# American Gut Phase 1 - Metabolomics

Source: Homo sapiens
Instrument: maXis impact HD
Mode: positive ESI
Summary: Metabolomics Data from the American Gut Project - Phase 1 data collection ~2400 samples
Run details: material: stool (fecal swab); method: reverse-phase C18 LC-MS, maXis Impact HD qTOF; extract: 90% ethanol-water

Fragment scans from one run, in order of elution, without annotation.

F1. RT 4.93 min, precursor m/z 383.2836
LARGE (>50%): [171.1376]
MEDIUM (15-50%): [172.1408]
SMALL (<15%): [365.2531]

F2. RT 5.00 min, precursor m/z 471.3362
LARGE (>50%): [171.1371]
MEDIUM (15-50%): [453.3051]
SMALL (<15%): [89.0592 / 133.0852 / 172.1404 / 454.3087 / 471.3369]

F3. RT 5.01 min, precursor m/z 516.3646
LARGE (>50%): [171.1372]
MEDIUM (15-50%): [497.3322 / 514.3591]
SMALL (<15%): [89.0587 / 133.0846 / 172.1409 / 177.1122 / 498.3336]

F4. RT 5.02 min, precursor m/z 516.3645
LARGE (>50%): [171.1371]
MEDIUM (15-50%): [497.3327 / 514.3591]
SMALL (<15%): [89.0590 / 133.0852 / 172.1405 / 177.1111 / 498.3368]

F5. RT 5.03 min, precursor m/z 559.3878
LARGE (>50%): [171.1373]
MEDIUM (15-50%): [541.3586 / 559.3898]
SMALL (<15%): [89.0591 / 133.0849 / 172.1407 / 177.1116 / 542.3616]

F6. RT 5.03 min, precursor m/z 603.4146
LARGE (>50%): [171.1371]
SMALL (<15%): [89.0589 / 133.0844 / 172.1402 / 177.1125 / 585.3845 / 586.3864 / 603.4177]

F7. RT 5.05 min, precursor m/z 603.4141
LARGE (>50%): [171.1371]
MEDIUM (15-50%): [585.3842 / 603.4133]
SMALL (<15%): [89.0592 / 133.0849 / 172.1405 / 177.1107 / 586.3860]

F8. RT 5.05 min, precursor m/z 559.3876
LARGE (>50%): [171.1371]
MEDIUM (15-50%): [541.3581]
SMALL (<15%): [89.0589 / 133.0848 / 172.1400 / 177.1119 / 542.3629 / 559.3883]

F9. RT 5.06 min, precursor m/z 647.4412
LARGE (>50%): [171.1372]
MEDIUM (15-50%): [647.4415]
SMALL (<15%): [89.0591 / 133.0844 / 172.1407 / 177.1105 / 629.4106 / 630.4171]

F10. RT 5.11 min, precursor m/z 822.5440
LARGE (>50%): [171.1369 / 822.5471]
SMALL (<15%): [87.0454 / 89.0590 / 133.0840 / 134.0891 / 172.1403 / 177.1089 / 215.1634 / 303.2128 / 805.5128]

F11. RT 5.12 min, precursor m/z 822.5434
LARGE (>50%): [171.1376 / 822.5466]
SMALL (<15%): [89.0595 / 127.1098 / 133.0839 / 172.1407 / 177.1089 / 221.1346 / 248.1543 / 806.5188]

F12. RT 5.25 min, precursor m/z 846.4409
LARGE (>50%): [119.0837 / 415.2111]
MEDIUM (15-50%): [135.0805 / 416.2123 / 432.2383 / 433.2412]
SMALL (<15%): [129.0519 / 133.0645 / 215.1289 / 221.1089 / 281.1362 / 636.2348 / 842.3431 / 843.3549]

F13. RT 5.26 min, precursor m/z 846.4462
LARGE (>50%): [119.0840 / 415.2126]
MEDIUM (15-50%): [135.0786 / 281.1407 / 416.2155 / 432.2382 / 437.2012 / 747.5417]
SMALL (<15%): [147.0650 / 199.1529 / 455.2734 / 465.3219 / 595.3406 / 842.3535]

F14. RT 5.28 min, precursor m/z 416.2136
LARGE (>50%): [119.0845]
MEDIUM (15-50%): [135.0795]
SMALL (<15%): [120.0862 / 121.1018 / 147.0681 / 159.1149 / 181.0054 / 211.0325 / 221.1543 / 278.0284 / 284.1452 / 341.2009 / 373.1407 / 401.2196]

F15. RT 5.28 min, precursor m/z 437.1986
LARGE (>50%): [437.1937]
SMALL (<15%): [119.0476 / 120.0864 / 190.0750 / 242.2789 / 261.0778 / 278.0021 / 370.0939 / 383.4702 / 391.1479 / 407.1198 / 412.2059 / 430.1753 / 435.2325]

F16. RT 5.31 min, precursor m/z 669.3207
LARGE (>50%): [357.1430]
MEDIUM (15-50%): [358.1500]
SMALL (<15%): [111.0969 / 133.0878 / 144.0874 / 185.1908 / 195.0710 / 335.1721 / 343.1306 / 357.1021 / 391.1435 / 478.2744 / 489.3404 / 571.3491]

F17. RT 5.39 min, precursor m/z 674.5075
LARGE (>50%): [117.0909 / 674.5131]
MEDIUM (15-50%): [89.0581 / 131.0712 / 175.1313 / 233.1700 / 241.1848 / 263.1531 / 357.1408 / 359.1436 / 540.8090 / 547.6418 / 577.4116 / 672.4565]

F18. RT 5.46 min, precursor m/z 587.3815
LARGE (>50%): [171.1376]
MEDIUM (15-50%): [172.1432]
SMALL (<15%): [89.0636 / 117.0904 / 133.0813 / 173.1401 / 205.1075 / 221.1366 / 303.2129 / 324.2504 / 345.1969 / 369.7541 / 542.3658 / 587.3763]

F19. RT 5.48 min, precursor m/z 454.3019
LARGE (>50%): [171.1366]
MEDIUM (15-50%): [454.2979]
SMALL (<15%): [172.1372 / 173.1451 / 184.9756 / 237.2234 / 277.0020 / 332.0522 / 371.1652 / 387.1523 / 409.2799 / 410.2873 / 431.1609 / 452.2697]

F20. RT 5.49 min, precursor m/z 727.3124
LARGE (>50%): [725.3332 / 727.3193]
MEDIUM (15-50%): [197.1299 / 225.1586 / 607.2704 / 667.2983]
SMALL (<15%): [141.0668 / 159.1126 / 285.1812 / 547.2554 / 668.2959 / 703.2886 / 724.3189 / 725.4124]

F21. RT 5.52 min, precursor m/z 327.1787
LARGE (>50%): [327.1764]
SMALL (<15%): [85.0655 / 85.0997 / 99.0414 / 105.0675 / 116.9933 / 117.0675 / 171.0081 / 189.1640 / 199.0417 / 267.1906 / 307.2403 / 309.2332 / 325.1597]

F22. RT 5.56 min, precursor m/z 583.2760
LARGE (>50%): [581.2946 / 583.2757]
MEDIUM (15-50%): [521.2712]
SMALL (<15%): [133.0906 / 171.1372 / 201.1655 / 261.1905 / 343.1934 / 401.2250 / 461.2604 / 463.2282 / 522.2800 / 523.2462 / 524.2577]

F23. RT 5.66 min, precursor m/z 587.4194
LARGE (>50%): [199.1684]
MEDIUM (15-50%): [569.3893 / 587.4191]
SMALL (<15%): [89.0592 / 133.0851 / 177.1116 / 200.1715 / 570.3922 / 584.2782]

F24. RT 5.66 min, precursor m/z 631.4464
LARGE (>50%): [199.1685]
SMALL (<15%): [89.0592 / 133.0849 / 177.1105 / 200.1712 / 613.4167 / 614.4174 / 631.4462]

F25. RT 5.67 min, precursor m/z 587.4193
LARGE (>50%): [199.1685]
MEDIUM (15-50%): [569.3903 / 587.4200]
SMALL (<15%): [89.0586 / 133.0854 / 177.1110 / 200.1719 / 570.3940]

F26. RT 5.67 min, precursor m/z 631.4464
LARGE (>50%): [199.1685]
MEDIUM (15-50%): [631.4470]
SMALL (<15%): [89.0589 / 133.0854 / 200.1720 / 613.4155 / 614.4207]

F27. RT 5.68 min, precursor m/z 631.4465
LARGE (>50%): [199.1684]
MEDIUM (15-50%): [613.4160 / 631.4453]
SMALL (<15%): [89.0591 / 133.0846 / 177.1109 / 200.1715 / 614.4197]

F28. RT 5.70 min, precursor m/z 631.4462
LARGE (>50%): [199.1687]
MEDIUM (15-50%): [613.4156 / 631.4461]
SMALL (<15%): [89.0588 / 133.0848 / 200.1716 / 221.1391 / 614.4170]

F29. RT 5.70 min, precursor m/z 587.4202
LARGE (>50%): [199.1684]
SMALL (<15%): [89.0585 / 133.0849 / 200.1717 / 569.3892 / 570.3911 / 587.4182]

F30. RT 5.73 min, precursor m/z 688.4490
LARGE (>50%): [199.1695 / 688.4517]
MEDIUM (15-50%): [200.1700 / 349.1815 / 363.1942]
SMALL (<15%): [89.0597 / 199.1295 / 345.2231 / 351.1711 / 367.1862 / 381.2081 / 626.8630 / 685.3746 / 686.4722]

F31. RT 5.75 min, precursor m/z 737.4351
LARGE (>50%): [737.4263]
MEDIUM (15-50%): [133.0876 / 735.4894]
SMALL (<15%): [166.0910 / 208.0862 / 211.1524 / 239.1863 / 265.1675 / 297.2240 / 371.1631 / 525.7621 / 559.3099 / 659.3087 / 733.4697]

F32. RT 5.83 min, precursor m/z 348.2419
LARGE (>50%): [151.1466 / 271.1891]
MEDIUM (15-50%): [95.0841 / 211.1689 / 272.1872]
SMALL (<15%): [81.0708 / 109.1016 / 113.0958 / 114.0999 / 152.1469 / 169.1628 / 209.1883 / 248.2549 / 269.2099]

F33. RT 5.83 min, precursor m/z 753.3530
LARGE (>50%): [753.3617]
MEDIUM (15-50%): [89.0574 / 117.0691 / 135.1180 / 185.1324 / 197.1265 / 253.1944 / 313.2171 / 314.2209 / 573.2998 / 635.3053 / 695.3323 / 696.3315 / 751.3922]

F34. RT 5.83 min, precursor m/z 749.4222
LARGE (>50%): [131.0833 / 145.1027 / 183.1165 / 211.1443 / 253.1928 / 254.1955 / 311.2377 / 385.1780 / 386.1883 / 433.2687 / 671.3757 / 672.3608 / 673.3423 / 693.3429]

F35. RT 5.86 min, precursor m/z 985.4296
LARGE (>50%): [985.4305]
MEDIUM (15-50%): [265.1956 / 363.2314 / 371.1615 / 423.2602 / 925.4069 / 983.4456]
SMALL (<15%): [119.0882 / 223.1422 / 274.1837 / 565.3038 / 604.3026 / 806.3735 / 982.6328]

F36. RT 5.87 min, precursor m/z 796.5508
LARGE (>50%): [796.5485]
SMALL (<15%): [89.0594 / 133.0852 / 215.1270 / 227.2016 / 454.2823 / 495.2455 / 497.3383 / 540.2721 / 676.3500 / 683.4059 / 792.6118 / 792.8293 / 793.4980]

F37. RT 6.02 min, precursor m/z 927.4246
LARGE (>50%): [925.4456 / 927.4321]
MEDIUM (15-50%): [867.4000]
SMALL (<15%): [125.0985 / 170.1037 / 199.1715 / 203.1157 / 625.3434 / 745.3799 / 747.3825 / 807.3763 / 827.5640 / 923.4622 / 924.6253]

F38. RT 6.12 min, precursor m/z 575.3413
LARGE (>50%): [575.3385]
SMALL (<15%): [89.0601 / 97.0670 / 132.0948 / 133.0845 / 155.1018 / 161.1267 / 177.1109 / 247.2006 / 283.1755 / 442.6926 / 445.2430 / 572.3475 / 573.3664]

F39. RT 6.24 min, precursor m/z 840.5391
LARGE (>50%): [840.5388]
SMALL (<15%): [89.0594 / 133.0842 / 177.1093 / 227.2006 / 228.2027 / 229.2059 / 639.3568 / 836.5784 / 837.5054 / 837.5919 / 838.0062 / 838.5049 / 839.0146]

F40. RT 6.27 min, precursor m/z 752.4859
LARGE (>50%): [752.4862]
SMALL (<15%): [89.0589 / 133.0855 / 177.1107 / 227.2007 / 228.2034 / 551.3040 / 748.5331 / 749.4518 / 749.5316 / 749.9509 / 750.4601]

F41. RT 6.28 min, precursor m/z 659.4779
LARGE (>50%): [227.2000]
MEDIUM (15-50%): [228.2034]
SMALL (<15%): [89.0590 / 133.0853 / 177.1113 / 641.4474 / 642.4508 / 659.4777]

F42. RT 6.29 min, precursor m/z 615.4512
LARGE (>50%): [227.2001]
SMALL (<15%): [89.0593 / 133.0852 / 177.1108 / 228.2032 / 597.4208 / 598.4258 / 615.4517]

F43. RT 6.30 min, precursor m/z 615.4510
LARGE (>50%): [227.1998]
MEDIUM (15-50%): [228.2035 / 597.4218 / 615.4518]
SMALL (<15%): [89.0591 / 133.0850 / 177.1115 / 598.4246]

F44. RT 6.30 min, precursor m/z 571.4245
LARGE (>50%): [227.1997]
SMALL (<15%): [89.0588 / 133.0854 / 228.2030 / 553.3949 / 554.3989 / 571.4246]

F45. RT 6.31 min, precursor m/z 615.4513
LARGE (>50%): [227.1999]
MEDIUM (15-50%): [597.4212 / 615.4512]
SMALL (<15%): [89.0594 / 133.0850 / 177.1113 / 228.2034 / 598.4231]

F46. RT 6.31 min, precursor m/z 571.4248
LARGE (>50%): [227.2000]
MEDIUM (15-50%): [228.2031]
SMALL (<15%): [89.0590 / 133.0853 / 553.3943 / 554.3992 / 571.4254]

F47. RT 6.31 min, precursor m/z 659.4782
LARGE (>50%): [227.2001]
MEDIUM (15-50%): [228.2034 / 659.4778]
SMALL (<15%): [89.0591 / 133.0850 / 177.1120 / 641.4478 / 642.4515]

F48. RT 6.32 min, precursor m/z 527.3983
LARGE (>50%): [227.1998]
MEDIUM (15-50%): [228.2036]
SMALL (<15%): [89.0592 / 133.0854 / 509.3686 / 510.3734 / 527.3978]

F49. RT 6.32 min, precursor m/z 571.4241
LARGE (>50%): [227.1999]
MEDIUM (15-50%): [228.2031 / 553.3937]
SMALL (<15%): [89.0592 / 133.0848 / 177.1115 / 554.3989 / 571.4242]

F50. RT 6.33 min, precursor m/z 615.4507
LARGE (>50%): [227.1999]
SMALL (<15%): [89.0589 / 133.0848 / 228.2029 / 597.4210 / 598.4253 / 615.4504]

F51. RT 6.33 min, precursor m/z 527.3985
LARGE (>50%): [227.1999]
MEDIUM (15-50%): [228.2031 / 509.3690]
SMALL (<15%): [89.0590 / 133.0852 / 510.3719 / 527.3978]

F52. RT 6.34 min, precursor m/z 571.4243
LARGE (>50%): [227.2000]
SMALL (<15%): [89.0587 / 133.0856 / 228.2034 / 553.3947 / 554.3979 / 571.4232]

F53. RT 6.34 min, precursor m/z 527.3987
LARGE (>50%): [227.1999]
SMALL (<15%): [89.0590 / 133.0853 / 228.2029 / 509.3687 / 510.3714 / 527.3967]

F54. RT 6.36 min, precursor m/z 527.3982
LARGE (>50%): [227.1999]
SMALL (<15%): [89.0591 / 133.0854 / 228.2029 / 509.3694 / 510.3725 / 527.3981]

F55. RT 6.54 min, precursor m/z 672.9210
LARGE (>50%): [291.2317 / 670.4384 / 670.9455 / 672.9208]
MEDIUM (15-50%): [89.0584 / 133.0879 / 177.1100 / 247.2072 / 309.2781 / 310.2819 / 393.1982 / 669.3528 / 670.3466 / 670.4997]

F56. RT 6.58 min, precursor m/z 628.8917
LARGE (>50%): [626.4143 / 628.8904]
MEDIUM (15-50%): [85.1013 / 87.0400 / 89.0584 / 133.0846 / 135.1137 / 165.0948 / 175.0972 / 221.1407 / 291.2276 / 326.2766 / 625.4090 / 626.9228]

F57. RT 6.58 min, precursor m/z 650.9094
LARGE (>50%): [89.0584 / 648.4376 / 648.9216 / 650.9094]
MEDIUM (15-50%): [87.0430 / 105.0714 / 121.0621 / 133.0847 / 241.2135 / 471.2780 / 532.2946 / 591.3152 / 647.4011 / 648.4003]

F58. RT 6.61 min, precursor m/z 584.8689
LARGE (>50%): [133.0851 / 582.8876 / 584.8705]
MEDIUM (15-50%): [87.0419 / 89.0583 / 117.0910 / 177.1125 / 227.1971 / 241.2181 / 247.2059 / 291.2271 / 581.3469 / 582.3216 / 582.3840]

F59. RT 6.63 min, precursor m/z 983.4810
LARGE (>50%): [983.4883]
MEDIUM (15-50%): [923.4675 / 981.5031]
SMALL (<15%): [683.3749 / 741.4248 / 743.3927 / 803.4018 / 803.4380 / 804.4265 / 863.4387 / 921.4868 / 922.4860 / 924.4767 / 981.6356]

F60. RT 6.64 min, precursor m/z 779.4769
LARGE (>50%): [779.4772]
SMALL (<15%): [124.0847 / 133.0860 / 165.0851 / 187.1087 / 227.1972 / 228.2008 / 229.2077 / 602.3299 / 723.3978 / 733.4606 / 775.5248 / 776.5009 / 777.5050]

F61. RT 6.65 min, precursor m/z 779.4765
LARGE (>50%): [779.4761]
MEDIUM (15-50%): [227.1998]
SMALL (<15%): [89.0597 / 133.0843 / 217.1104 / 228.2032 / 325.2753 / 467.2610 / 721.4089 / 725.3763 / 754.4279 / 775.5073 / 776.5215 / 777.5004]

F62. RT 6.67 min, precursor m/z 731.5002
LARGE (>50%): [227.2004]
MEDIUM (15-50%): [228.2030 / 731.5001]
SMALL (<15%): [87.0416 / 89.0572 / 107.0841 / 133.0852 / 177.1117 / 184.0735 / 205.1083 / 206.1178 / 415.2841 / 728.3658 / 728.5182]

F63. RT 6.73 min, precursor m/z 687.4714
LARGE (>50%): [227.1999]
MEDIUM (15-50%): [687.4734]
SMALL (<15%): [87.0435 / 133.0841 / 183.1754 / 205.1047 / 228.2017 / 229.2061 / 271.2163 / 628.4116 / 643.3911]

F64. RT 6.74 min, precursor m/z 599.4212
LARGE (>50%): [227.1996]
MEDIUM (15-50%): [228.2038 / 599.4195]
SMALL (<15%): [89.0580 / 133.0851 / 177.1121 / 205.1066 / 255.2268 / 553.3937 / 581.3854]

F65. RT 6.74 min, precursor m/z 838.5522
LARGE (>50%): [838.5446]
MEDIUM (15-50%): [89.0578 / 247.2031 / 291.2284 / 719.4016 / 777.4329 / 779.4220 / 780.4195 / 835.4445 / 835.5331]
SMALL (<15%): [133.0835 / 599.3552 / 659.3762 / 836.4362]

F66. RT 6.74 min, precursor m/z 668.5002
LARGE (>50%): [227.1970 / 307.2611 / 325.2740 / 487.3030 / 547.3240 / 607.3479 / 665.3902 / 668.5002]
MEDIUM (15-50%): [133.0863 / 147.1185 / 183.1321 / 548.3262 / 633.4473 / 666.3913]

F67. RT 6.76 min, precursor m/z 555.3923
LARGE (>50%): [227.1998]
MEDIUM (15-50%): [228.2034]
SMALL (<15%): [89.0589 / 133.0843 / 229.2072 / 231.2069 / 255.2302 / 509.3652 / 553.3028 / 553.3722 / 555.3912]

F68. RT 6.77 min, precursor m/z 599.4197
LARGE (>50%): [227.1995]
MEDIUM (15-50%): [599.4208]
SMALL (<15%): [89.0584 / 133.0829 / 228.2033 / 255.2330]

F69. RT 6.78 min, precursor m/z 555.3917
LARGE (>50%): [227.2007]
SMALL (<15%): [205.1075 / 228.2023 / 255.2297 / 509.3658 / 553.2983 / 553.3333 / 555.3926]

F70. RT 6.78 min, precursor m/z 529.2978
LARGE (>50%): [255.2296 / 529.2983]
MEDIUM (15-50%): [457.2758]
SMALL (<15%): [89.0586 / 133.0854 / 188.1042 / 221.1376 / 227.2006 / 232.1266 / 256.2331 / 275.1143 / 458.2778 / 510.3921 / 522.8526]

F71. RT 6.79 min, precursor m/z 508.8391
LARGE (>50%): [227.1995 / 255.2313]
MEDIUM (15-50%): [228.2043 / 256.2350]
SMALL (<15%): [87.0452 / 89.0583 / 133.0844 / 177.1120 / 211.1990 / 500.3225 / 506.3022 / 507.2932]

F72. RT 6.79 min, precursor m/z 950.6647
LARGE (>50%): [255.2304]
MEDIUM (15-50%): [256.2331 / 950.6583]
SMALL (<15%): [89.0596 / 133.0849 / 166.9890 / 177.1110 / 283.2600 / 387.3081 / 786.4489 / 933.6335 / 946.5361 / 947.6068]

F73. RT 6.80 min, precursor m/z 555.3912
LARGE (>50%): [227.1995]
SMALL (<15%): [133.0842 / 228.2014 / 255.2332 / 256.2345 / 553.3066 / 553.3380 / 555.3908]

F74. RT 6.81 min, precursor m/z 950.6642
LARGE (>50%): [255.2303]
MEDIUM (15-50%): [256.2346 / 950.6642]
SMALL (<15%): [87.0415 / 89.0587 / 133.0839 / 177.1096 / 283.2657 / 299.2582]

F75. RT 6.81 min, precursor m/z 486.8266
LARGE (>50%): [255.2311]
MEDIUM (15-50%): [256.2324 / 485.2724]
SMALL (<15%): [89.0592 / 133.0838 / 155.0984 / 177.1626 / 188.1000 / 233.2270 / 257.2423 / 291.2690 / 413.2484 / 414.2557 / 478.8201]

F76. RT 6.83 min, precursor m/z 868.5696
LARGE (>50%): [868.5712]
SMALL (<15%): [89.0588 / 255.2299 / 256.2334 / 257.2377 / 639.3691 / 864.6168 / 865.6224]

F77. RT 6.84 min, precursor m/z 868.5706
LARGE (>50%): [868.5708]
SMALL (<15%): [89.0576 / 133.0842 / 255.2299 / 256.2335 / 639.3608 / 640.3550 / 864.6136 / 865.5169 / 865.6170 / 866.6095]

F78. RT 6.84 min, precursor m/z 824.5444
LARGE (>50%): [824.5442]
SMALL (<15%): [133.0862 / 255.2316 / 256.2346 / 257.2393 / 595.3308 / 820.5889 / 821.5953]

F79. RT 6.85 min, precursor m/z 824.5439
LARGE (>50%): [824.5440]
SMALL (<15%): [255.2304 / 256.2354 / 257.2373 / 595.3302 / 820.5917 / 821.5879]

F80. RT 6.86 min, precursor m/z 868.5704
LARGE (>50%): [868.5687]
SMALL (<15%): [133.0857 / 255.2299 / 256.2349 / 257.2350 / 639.3588 / 864.6098 / 865.6198]

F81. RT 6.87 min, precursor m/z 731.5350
LARGE (>50%): [255.2313]
MEDIUM (15-50%): [256.2339 / 731.5349]
SMALL (<15%): [89.0590 / 133.0854 / 177.1115 / 713.5067 / 714.5104]

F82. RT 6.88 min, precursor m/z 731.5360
LARGE (>50%): [255.2314]
MEDIUM (15-50%): [256.2352 / 731.5358]
SMALL (<15%): [89.0591 / 133.0854 / 177.1126 / 713.5067 / 714.5095]

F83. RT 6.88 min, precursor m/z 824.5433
LARGE (>50%): [824.5443]
SMALL (<15%): [255.2315 / 256.2339 / 257.2384 / 595.3223 / 820.5931 / 821.5909]

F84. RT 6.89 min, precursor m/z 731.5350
LARGE (>50%): [255.2313]
MEDIUM (15-50%): [256.2347 / 731.5356]
SMALL (<15%): [89.0591 / 133.0844 / 177.1118 / 713.5046 / 714.5080]

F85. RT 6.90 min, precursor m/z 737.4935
LARGE (>50%): [735.4885]
SMALL (<15%): [737.4939]

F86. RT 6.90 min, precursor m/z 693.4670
LARGE (>50%): [691.4614]
SMALL (<15%): [693.4665]

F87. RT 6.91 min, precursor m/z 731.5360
LARGE (>50%): [255.2312]
MEDIUM (15-50%): [256.2346 / 731.5350]
SMALL (<15%): [89.0588 / 133.0853 / 177.1112 / 713.5065]

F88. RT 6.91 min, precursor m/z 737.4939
LARGE (>50%): [735.4878]
SMALL (<15%): [737.4948]

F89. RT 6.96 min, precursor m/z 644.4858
LARGE (>50%): [255.2313]
MEDIUM (15-50%): [256.2348 / 642.4788]
SMALL (<15%): [89.0589 / 133.0851 / 625.4534 / 626.4550 / 644.4868]

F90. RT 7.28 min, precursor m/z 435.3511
LARGE (>50%): [98.9831]
MEDIUM (15-50%): [377.2624]
SMALL (<15%): [123.9751 / 124.1243 / 133.0829 / 139.9852 / 159.1156 / 168.1395 / 177.1669 / 227.1991 / 231.0173 / 251.0778 / 377.2188 / 414.2909]

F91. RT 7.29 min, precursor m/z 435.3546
LARGE (>50%): [98.9834]
MEDIUM (15-50%): [267.1323 / 317.2525 / 377.2678 / 378.2773]
SMALL (<15%): [117.0921 / 121.9745 / 133.0789 / 210.9861 / 213.0136 / 214.9862 / 269.2490 / 319.2419 / 433.2910]
